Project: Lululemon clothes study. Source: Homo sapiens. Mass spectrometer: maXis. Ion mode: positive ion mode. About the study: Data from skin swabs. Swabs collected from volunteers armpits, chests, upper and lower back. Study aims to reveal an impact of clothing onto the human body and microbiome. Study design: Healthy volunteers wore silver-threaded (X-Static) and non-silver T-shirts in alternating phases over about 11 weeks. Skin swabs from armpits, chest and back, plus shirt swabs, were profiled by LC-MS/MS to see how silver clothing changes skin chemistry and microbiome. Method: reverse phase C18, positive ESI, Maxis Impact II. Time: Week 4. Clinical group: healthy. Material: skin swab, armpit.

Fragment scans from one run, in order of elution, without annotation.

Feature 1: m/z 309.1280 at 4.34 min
<309.129, 1000> <255.034, 100> <275.114, 92> <172.990, 84> <165.094, 77> <307.165, 77> <262.134, 74> <267.970, 74> <181.125, 72> <181.090, 69>.

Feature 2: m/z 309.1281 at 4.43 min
<309.132, 1000> <307.145, 114> <152.064, 100> <109.063, 80> <291.130, 80> <248.124, 73> <284.172, 73> <133.098, 68> <234.181, 68> <259.048, 68>.

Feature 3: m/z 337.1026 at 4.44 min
<337.104, 1000> <335.186, 472> <310.161, 276> <143.053, 251> <303.236, 227> <181.123, 203> <184.107, 203> <113.058, 196> <249.141, 196> <257.173, 196>.

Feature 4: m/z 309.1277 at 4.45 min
<309.131, 1000> <293.172, 274> <123.117, 204> <307.185, 188> <307.221, 173> <177.124, 153> <222.117, 141> <224.107, 141> <118.031, 133> <293.213, 133>.

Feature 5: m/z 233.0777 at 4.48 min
<233.079, 1000> <107.091, 233> <217.105, 220> <161.961, 201> <198.042, 195> <182.072, 157> <169.076, 120> <219.784, 120> <167.913, 107>.

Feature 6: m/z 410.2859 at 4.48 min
<410.289, 1000> <99.080, 170> <275.094, 61> <408.267, 57> <203.177, 46> <155.086, 42> <151.118, 40> <357.245, 39> <168.073, 38> <91.047, 37>.

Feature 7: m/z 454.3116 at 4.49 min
<454.316, 1000> <452.231, 354> <113.062, 222> <419.249, 215> <162.017, 203> <177.127, 203> <110.067, 196> <168.078, 196> <421.229, 196> <119.084, 190>.

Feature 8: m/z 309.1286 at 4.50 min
<309.131, 1000> <293.177, 113> <135.074, 90> <263.191, 78> <184.101, 76> <201.041, 74> <305.075, 70> <231.031, 68> <211.163, 66> <191.141, 64>.

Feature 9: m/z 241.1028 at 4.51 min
<113.058, 1000> <241.105, 560> <220.144, 111> <121.062, 109> <213.104, 109> <99.011, 97> <229.116, 97> <202.067, 94> <223.130, 91> <195.144, 85>.

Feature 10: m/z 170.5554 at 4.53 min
<128.988, 1000> <144.037, 949> <113.046, 923> <141.041, 897> <161.017, 872> <159.047, 846> <168.052, 820> <153.089, 769> <154.985, 718> <165.153, 590>.

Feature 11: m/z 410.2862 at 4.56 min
<254.132, 1000> <340.122, 927> <178.135, 902> <184.088, 854> <124.038, 829> <125.075, 829> <392.149, 829> <85.064, 805> <145.099, 805> <105.057, 781>.

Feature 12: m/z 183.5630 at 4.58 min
<181.061, 1000> <179.022, 750> <172.056, 628> <124.990, 556> <181.032, 289> <161.010, 283> <163.050, 256> <143.003, 244> <119.089, 206> <169.016, 194>.

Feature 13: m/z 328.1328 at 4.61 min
<113.060, 1000> <194.071, 412> <328.133, 195> <185.066, 136> <207.052, 105> <188.046, 92> <310.076, 88> <163.147, 86> <194.040, 79> <263.202, 75>.

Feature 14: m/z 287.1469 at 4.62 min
<113.059, 1000> <240.232, 124> <271.189, 107> <285.291, 88> <114.062, 75> <112.855, 51> <280.110, 46> <181.157, 42> <217.196, 42>.

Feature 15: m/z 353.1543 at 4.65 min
<353.156, 1000> <107.087, 198> <351.177, 152> <153.092, 135> <222.075, 129> <293.168, 129> <165.124, 122> <180.089, 122> <120.095, 112> <188.081, 112>.

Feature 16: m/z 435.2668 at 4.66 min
<435.272, 1000> <433.258, 278> <184.069, 117> <162.139, 100> <399.268, 97> <409.685, 97> <183.084, 89> <233.121, 89> <375.217, 86> <235.126, 83>.

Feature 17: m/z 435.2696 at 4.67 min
<435.276, 1000> <433.253, 240> <380.175, 108> <157.107, 105> <215.164, 105> <233.112, 105> <282.165, 105> <416.234, 105> <239.101, 98> <139.047, 95>.

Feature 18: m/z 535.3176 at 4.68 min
<535.321, 1000> <533.314, 367> <419.240, 288> <184.092, 232> <475.314, 220> <335.178, 215> <503.173, 203> <533.220, 192> <99.078, 186> <250.167, 186>.

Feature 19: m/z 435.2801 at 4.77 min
<435.282, 1000> <433.260, 343> <139.050, 270> <109.100, 181> <294.130, 157> <391.306, 157> <191.100, 149> <417.266, 149> <356.865, 145> <91.055, 137>.

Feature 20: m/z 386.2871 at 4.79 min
<386.290, 1000> <266.196, 273> <123.115, 255> <380.148, 242> <242.131, 236> <346.124, 236> <195.080, 217> <231.119, 217> <153.089, 211> <367.019, 211>.

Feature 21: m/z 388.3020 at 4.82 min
<315.210, 1000> <314.115, 947> <167.008, 868> <225.017, 868> <377.675, 868> <386.198, 842> <111.041, 816> <336.204, 816> <369.197, 789> <127.111, 763>.

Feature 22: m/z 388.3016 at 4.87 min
<388.305, 1000> <373.225, 175> <85.027, 171> <209.188, 171> <191.183, 163> <191.083, 148> <237.075, 148> <191.133, 137> <223.097, 125> <253.155, 125>.

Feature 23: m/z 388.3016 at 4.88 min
<388.303, 1000> <319.816, 133> <203.076, 126> <85.024, 119> <137.088, 116> <275.193, 116> <329.229, 116> <169.120, 106> <237.045, 106> <344.078, 106>.

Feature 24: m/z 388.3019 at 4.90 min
<388.305, 1000> <144.103, 96> <205.196, 81> <386.233, 75> <339.139, 69> <85.025, 67> <329.126, 67> <312.229, 65> <323.187, 63> <109.096, 61>.

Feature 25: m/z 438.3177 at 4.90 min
<438.322, 1000> <99.079, 115> <436.304, 57> <250.113, 49> <145.107, 48> <107.081, 47> <163.111, 44> <165.055, 43> <253.146, 43> <342.945, 43>.

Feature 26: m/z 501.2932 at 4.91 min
<501.299, 1000> <305.251, 543> <121.099, 199> <499.286, 199> <499.255, 178> <233.080, 160> <259.255, 160> <482.203, 146> <380.259, 143> <356.102, 139>.

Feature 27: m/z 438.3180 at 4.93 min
<438.319, 1000> <99.080, 184> <436.278, 132> <179.146, 87> <85.030, 55> <421.287, 55> <227.059, 54> <153.131, 52> <412.205, 51> <95.081, 50>.

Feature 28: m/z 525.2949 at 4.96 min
<525.299, 1000> <500.937, 153> <370.223, 146> <133.100, 141> <162.020, 131> <329.255, 119> <187.148, 116> <160.066, 104> <173.135, 104> <507.291, 104>.

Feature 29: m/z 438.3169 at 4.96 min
<438.323, 1000> <165.091, 110> <300.149, 110> <322.146, 110> <91.059, 102> <179.141, 94> <121.106, 91> <241.190, 91> <320.237, 91> <131.091, 88>.

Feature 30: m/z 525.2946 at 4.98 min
<525.302, 1000> <329.245, 229> <347.259, 164> <311.240, 156> <422.273, 152> <523.309, 140> <173.135, 136> <171.116, 130> <502.146, 120> <507.290, 120>.

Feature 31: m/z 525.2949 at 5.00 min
<525.299, 1000> <348.098, 198> <290.267, 176> <143.115, 172> <225.148, 172> <165.058, 167> <174.103, 167> <522.296, 167> <523.722, 163> <155.020, 159>.

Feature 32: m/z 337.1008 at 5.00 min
<136.052, 1000> <263.078, 961> <245.109, 922> <260.101, 765> <93.069, 745> <184.077, 706> <276.126, 666> <218.125, 608> <195.066, 588> <228.104, 588>.

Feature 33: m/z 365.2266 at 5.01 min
<85.028, 1000> <97.096, 541> <91.055, 459> <192.143, 459> <339.161, 433> <348.266, 419> <355.164, 419> <363.157, 419> <131.132, 405> <245.140, 405>.

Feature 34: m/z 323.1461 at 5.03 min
<323.146, 1000> <155.069, 282> <304.143, 241> <228.104, 235> <321.212, 212> <183.130, 200> <161.008, 194> <305.169, 182> <276.149, 177> <279.112, 171>.

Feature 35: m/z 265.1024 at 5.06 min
<265.106, 1000> <165.058, 152> <189.085, 147> <225.106, 138> <232.116, 134> <230.937, 124> <109.069, 115> <258.049, 115> <97.135, 106> <205.079, 101>.

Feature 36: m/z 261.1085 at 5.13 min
<261.110, 1000> <230.934, 402> <254.116, 303> <228.164, 295> <133.089, 286> <151.058, 286> <162.040, 277> <190.949, 241> <242.261, 232> <113.058, 223>.

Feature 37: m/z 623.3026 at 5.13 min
<623.300, 1000> <621.339, 434> <346.143, 318> <454.206, 318> <247.932, 302> <437.142, 302> <151.139, 287> <551.358, 287> <425.117, 279> <159.083, 256>.

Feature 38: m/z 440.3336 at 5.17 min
<440.339, 1000> <438.194, 124> <438.323, 120> <279.232, 71> <95.089, 70> <99.081, 67> <243.080, 58> <261.224, 58> <164.019, 50> <223.068, 45>.

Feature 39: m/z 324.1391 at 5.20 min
<324.139, 1000> <155.031, 380> <277.138, 331> <229.204, 275> <181.042, 260> <229.071, 260> <275.134, 253> <180.071, 246> <255.158, 225> <239.092, 218>.

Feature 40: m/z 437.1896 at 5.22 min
<437.194, 1000> <435.272, 447> <389.186, 162> <271.040, 138> <189.082, 130> <259.080, 123> <285.217, 123> <167.104, 111> <227.064, 111> <274.896, 111>.

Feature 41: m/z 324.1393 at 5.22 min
<324.144, 1000> <155.032, 431> <277.138, 342> <126.100, 183> <229.068, 178> <123.115, 168> <190.113, 168> <167.093, 163> <244.227, 158> <155.000, 153>.

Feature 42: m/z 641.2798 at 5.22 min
<641.283, 1000> <227.126, 628> <453.181, 556> <471.187, 553> <227.060, 248> <245.071, 199> <228.134, 153> <419.181, 135> <625.395, 133> <454.193, 127>.

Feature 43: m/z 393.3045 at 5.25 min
<393.302, 1000> <268.263, 767> <335.302, 611> <377.191, 511> <360.199, 478> <334.133, 433> <341.247, 367> <391.310, 367> <270.997, 355> <91.053, 344>.

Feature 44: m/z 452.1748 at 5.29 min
<430.160, 1000> <361.120, 915> <251.084, 830> <155.075, 808> <214.111, 766> <344.141, 744> <411.720, 723> <251.106, 681> <167.075, 660> <244.816, 617>.

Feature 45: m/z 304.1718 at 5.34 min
<113.060, 1000> <114.062, 283> <255.146, 283> <302.302, 283> <229.092, 268> <109.100, 260> <247.080, 260> <95.083, 252> <292.113, 244> <244.220, 236>.

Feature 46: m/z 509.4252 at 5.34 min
<266.209, 1000> <267.213, 188> <507.293, 164> <267.160, 140> <265.107, 134> <199.148, 102> <219.135, 99> <359.089, 99> <506.305, 93> <404.255, 90>.

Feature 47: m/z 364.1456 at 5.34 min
<359.143, 1000> <99.004, 413> <342.130, 385> <192.950, 358> <266.141, 330> <208.964, 312> <251.119, 312> <196.973, 275> <188.973, 266> <190.950, 266>.

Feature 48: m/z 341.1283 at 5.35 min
<341.128, 1000> <321.243, 370> <105.035, 359> <172.937, 359> <240.228, 348> <247.077, 315> <261.178, 315> <120.924, 293> <155.112, 293> <169.128, 293>.

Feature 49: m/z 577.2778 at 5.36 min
<337.107, 1000> <311.129, 616> <575.353, 198> <265.108, 194> <186.120, 159> <265.144, 159> <265.069, 155> <338.104, 143> <531.356, 143> <225.125, 140>.

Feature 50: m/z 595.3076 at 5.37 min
<595.306, 1000> <337.108, 547> <311.128, 487> <123.079, 461> <309.129, 350> <558.324, 282> <125.069, 265> <149.126, 265> <214.094, 265> <237.104, 265>.

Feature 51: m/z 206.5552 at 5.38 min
<105.034, 1000> <160.990, 293> <195.046, 238> <197.013, 171> <161.995, 122> <184.118, 112> <186.123, 99> <197.091, 99> <186.042, 87> <178.999, 82>.

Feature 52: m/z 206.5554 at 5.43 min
<105.034, 1000> <195.052, 282> <197.012, 196> <160.990, 173> <106.035, 130> <162.992, 116> <184.010, 116> <204.050, 106> <178.977, 96> <161.993, 93>.

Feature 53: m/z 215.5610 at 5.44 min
<105.034, 1000> <179.001, 338> <167.970, 260> <173.080, 232> <179.041, 197> <186.022, 183> <160.991, 162> <197.015, 155> <207.950, 155> <181.013, 113>.

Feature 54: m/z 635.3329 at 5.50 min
<635.341, 1000> <337.108, 349> <351.170, 203> <249.110, 153> <335.178, 142> <633.318, 132> <338.105, 128> <339.098, 128> <363.183, 128> <473.297, 125>.

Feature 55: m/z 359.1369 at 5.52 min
<341.129, 1000> <359.140, 776> <190.950, 658> <305.115, 415> <136.921, 335> <186.103, 290> <154.930, 263> <169.210, 257> <157.109, 250> <172.945, 243>.

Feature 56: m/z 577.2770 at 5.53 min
<311.125, 1000> <575.355, 483> <575.316, 441> <245.136, 386> <419.249, 345> <183.122, 248> <266.111, 248> <435.864, 248> <215.138, 241> <557.292, 241>.

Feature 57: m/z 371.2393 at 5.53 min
<85.029, 1000> <371.242, 979> <313.240, 434> <259.153, 308> <211.201, 301> <225.112, 259> <113.071, 245> <289.168, 245> <189.085, 238> <97.060, 224>.

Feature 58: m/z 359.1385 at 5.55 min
<359.142, 1000> <341.130, 848> <343.128, 386> <357.259, 371> <190.952, 239> <163.077, 228> <323.126, 193> <342.127, 193> <189.167, 183> <111.081, 178>.

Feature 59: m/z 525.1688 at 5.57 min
<525.173, 1000> <337.275, 428> <338.277, 374> <339.245, 132> <267.153, 126> <426.330, 126> <162.137, 116> <399.659, 113> <191.139, 110> <284.118, 110>.

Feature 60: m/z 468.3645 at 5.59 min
<468.368, 1000> <84.052, 173> <311.091, 168> <466.355, 168> <299.259, 154> <221.029, 150> <257.177, 145> <127.113, 140> <173.137, 140> <223.097, 135>.

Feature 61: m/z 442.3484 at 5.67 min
<442.351, 1000> <351.148, 140> <119.085, 130> <177.164, 130> <254.857, 123> <288.963, 120> <345.225, 120> <151.110, 116> <246.051, 116> <413.200, 113>.

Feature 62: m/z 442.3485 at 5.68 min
<442.352, 1000> <85.027, 136> <145.047, 111> <224.097, 73> <181.122, 66> <283.168, 60> <317.679, 60> <217.079, 50> <189.170, 48> <239.236, 47>.

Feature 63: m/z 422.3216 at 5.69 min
<422.326, 1000> <276.139, 156> <420.321, 144> <369.151, 140> <227.140, 136> <221.135, 128> <159.118, 121> <375.190, 121> <420.237, 121> <85.031, 117>.

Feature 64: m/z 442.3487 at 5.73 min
<442.350, 1000> <109.101, 251> <221.227, 195> <273.067, 160> <238.925, 156> <134.111, 147> <91.047, 139> <264.153, 139> <361.694, 134> <421.222, 134>.

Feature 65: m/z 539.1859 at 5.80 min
<539.189, 1000> <537.339, 77> <535.363, 66> <337.111, 57> <294.186, 55> <397.235, 53> <267.156, 52> <347.186, 52> <269.136, 50> <213.067, 49>.

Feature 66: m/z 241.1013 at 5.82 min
<109.069, 1000> <111.045, 794> <123.119, 794> <203.037, 765> <155.005, 735> <225.146, 706> <106.915, 559> <149.095, 529> <207.138, 529> <223.205, 471>.

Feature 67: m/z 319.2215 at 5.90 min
<319.224, 1000> <301.214, 338> <312.148, 216> <253.133, 186> <317.204, 172> <139.145, 132> <183.001, 127> <264.085, 103> <250.069, 98> <301.105, 98>.

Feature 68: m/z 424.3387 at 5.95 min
<424.343, 1000> <405.160, 151> <85.027, 95> <406.170, 76> <139.167, 71> <97.063, 67> <149.129, 65> <95.085, 63> <221.159, 63> <267.162, 63>.

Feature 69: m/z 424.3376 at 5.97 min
<424.343, 1000> <387.144, 198> <406.161, 146> <405.162, 131> <405.131, 126> <86.032, 102> <233.076, 97> <365.262, 97> <322.310, 94> <161.126, 92>.

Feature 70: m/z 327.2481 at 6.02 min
<327.251, 1000> <310.309, 258> <127.077, 175> <307.169, 137> <297.106, 133> <311.192, 133> <325.177, 133> <121.099, 129> <311.329, 129> <111.079, 125>.

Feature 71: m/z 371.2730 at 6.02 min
<371.273, 1000> <227.062, 257> <304.119, 192> <345.199, 187> <185.038, 168> <309.197, 168> <363.187, 164> <360.195, 154> <142.999, 145> <354.271, 145>.

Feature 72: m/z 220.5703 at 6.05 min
<215.019, 1000> <105.034, 556> <197.014, 486> <160.991, 387> <86.946, 268> <209.065, 260> <159.052, 253> <106.034, 246> <179.009, 204> <216.030, 197>.

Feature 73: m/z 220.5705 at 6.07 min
<105.032, 1000> <215.021, 577> <160.991, 350> <179.001, 314> <197.012, 255> <209.211, 131> <114.064, 128> <113.058, 120> <209.069, 117> <163.075, 106>.

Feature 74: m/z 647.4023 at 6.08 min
<647.407, 1000> <365.130, 231> <179.045, 150> <235.138, 124> <145.057, 115> <305.208, 100> <111.026, 81> <202.146, 76> <297.237, 71> <179.165, 68>.

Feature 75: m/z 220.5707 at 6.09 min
<215.023, 1000> <105.033, 958> <209.060, 479> <197.010, 403> <166.090, 243> <218.068, 236> <187.999, 229> <191.058, 208> <217.028, 208> <160.989, 201>.

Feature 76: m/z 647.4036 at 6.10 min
<647.406, 1000> <365.135, 283> <107.081, 139> <627.320, 129> <366.131, 123> <175.097, 115> <475.216, 113> <123.081, 110> <367.136, 110> <146.055, 105>.

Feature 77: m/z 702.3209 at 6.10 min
<365.134, 1000> <163.074, 821> <343.153, 472> <344.157, 122> <164.080, 90> <360.181, 78> <165.077, 51> <163.104, 41> <361.184, 40>.

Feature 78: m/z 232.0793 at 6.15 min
<105.033, 1000> <209.066, 503> <215.019, 354> <218.068, 332> <197.010, 215> <200.183, 210> <183.111, 204> <212.061, 177> <178.996, 171> <200.059, 171>.

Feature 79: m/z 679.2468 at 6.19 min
<365.137, 1000> <337.105, 418> <184.072, 363> <338.105, 329> <437.177, 329> <240.158, 294> <565.315, 288> <366.137, 281> <677.372, 281> <677.428, 274>.

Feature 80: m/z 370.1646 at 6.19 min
<230.868, 1000> <81.070, 878> <148.044, 878> <224.131, 780> <172.945, 756> <289.196, 756> <136.922, 732> <154.931, 707> <166.001, 707> <303.162, 707>.

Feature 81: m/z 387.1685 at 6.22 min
<387.168, 1000> <369.162, 849> <385.293, 587> <154.936, 548> <136.921, 389> <172.943, 381> <351.156, 365> <103.040, 278> <287.190, 270> <231.031, 262>.

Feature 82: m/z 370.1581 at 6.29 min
<283.263, 1000> <345.211, 938> <85.041, 600> <346.206, 569> <351.238, 569> <190.955, 538> <318.177, 508> <286.241, 492> <323.195, 477> <235.127, 462>.

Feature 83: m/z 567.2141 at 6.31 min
<445.195, 1000> <284.135, 956> <347.113, 848> <565.378, 826> <551.322, 782> <565.419, 761> <157.082, 717> <147.085, 695> <551.372, 695> <564.643, 695>.

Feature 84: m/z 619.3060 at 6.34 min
<619.309, 1000> <499.354, 262> <319.224, 170> <393.980, 144> <617.430, 140> <470.110, 133> <257.167, 129> <141.093, 122> <288.066, 122> <617.354, 122>.

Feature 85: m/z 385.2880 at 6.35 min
<369.166, 1000> <136.069, 525> <172.943, 508> <195.102, 508> <106.055, 492> <115.072, 492> <305.238, 492> <177.127, 474> <381.306, 474> <154.926, 458>.

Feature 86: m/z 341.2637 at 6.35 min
<341.265, 1000> <339.160, 190> <208.872, 117> <142.934, 114> <99.081, 110> <261.207, 107> <277.093, 100> <175.150, 97> <274.259, 90> <163.091, 86>.

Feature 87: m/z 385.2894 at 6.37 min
<385.292, 1000> <369.162, 374> <190.952, 138> <107.092, 135> <263.073, 135> <293.046, 125> <373.664, 125> <365.220, 118> <191.042, 114> <185.127, 111>.

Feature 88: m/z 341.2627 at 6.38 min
<341.266, 1000> <339.161, 161> <339.258, 142> <111.116, 101> <218.072, 88> <250.164, 85> <107.079, 79> <124.064, 79> <163.076, 79> <279.245, 73>.

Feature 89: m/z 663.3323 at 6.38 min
<663.333, 1000> <543.389, 384> <661.366, 171> <661.320, 168> <543.279, 135> <661.412, 135> <661.465, 135> <143.072, 129> <193.135, 123> <89.059, 119>.

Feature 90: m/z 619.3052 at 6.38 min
<619.310, 1000> <617.373, 322> <499.362, 272> <379.143, 243> <319.228, 213> <218.116, 183> <354.004, 183> <175.095, 168> <510.791, 168> <135.164, 163>.

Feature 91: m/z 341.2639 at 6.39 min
<341.267, 1000> <339.160, 135> <142.940, 62> <305.207, 58> <325.288, 56> <119.089, 53> <165.158, 53> <251.135, 53> <338.350, 51> <105.033, 49>.

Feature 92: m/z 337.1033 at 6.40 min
<337.107, 1000> <320.270, 193> <142.937, 147> <321.249, 138> <193.121, 124> <235.093, 115> <192.029, 110> <304.219, 110> <335.244, 110> <255.875, 101>.

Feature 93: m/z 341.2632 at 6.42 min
<341.266, 1000> <339.156, 132> <163.076, 122> <314.185, 122> <105.032, 116> <298.175, 116> <339.204, 96> <302.807, 87> <142.937, 77> <81.070, 74>.

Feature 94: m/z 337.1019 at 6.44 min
<337.105, 1000> <319.281, 287> <169.045, 192> <155.106, 186> <213.113, 168> <200.795, 162> <219.203, 162> <291.191, 156> <321.278, 150> <279.122, 144>.

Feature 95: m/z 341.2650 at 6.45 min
<341.267, 1000> <339.164, 338> <205.122, 194> <214.000, 184> <142.937, 169> <168.068, 169> <131.002, 164> <307.273, 154> <163.081, 129> <193.165, 124>.

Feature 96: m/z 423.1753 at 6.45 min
<423.178, 1000> <301.140, 388> <184.058, 273> <419.176, 273> <75.908, 256> <392.671, 256> <210.935, 248> <401.217, 248> <99.124, 240> <298.175, 231>.

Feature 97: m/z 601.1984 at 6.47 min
<601.207, 1000> <381.097, 276> <233.077, 116> <479.168, 107> <287.232, 87> <383.223, 84> <99.045, 82> <553.578, 71> <582.360, 71> <219.200, 68>.

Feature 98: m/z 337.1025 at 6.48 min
<337.105, 1000> <303.228, 187> <329.697, 175> <247.121, 164> <319.288, 164> <317.918, 152> <288.134, 146> <335.212, 146> <320.306, 140> <151.061, 135>.

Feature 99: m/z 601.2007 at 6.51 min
<601.205, 1000> <233.077, 336> <381.096, 294> <599.419, 145> <316.177, 135> <479.165, 135> <459.301, 131> <171.100, 118> <507.291, 114> <177.113, 111>.

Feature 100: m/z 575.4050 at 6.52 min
<575.410, 1000> <241.147, 337> <573.403, 245> <249.147, 239> <105.027, 233> <227.131, 233> <492.191, 233> <537.341, 227> <402.667, 221> <555.289, 209>.
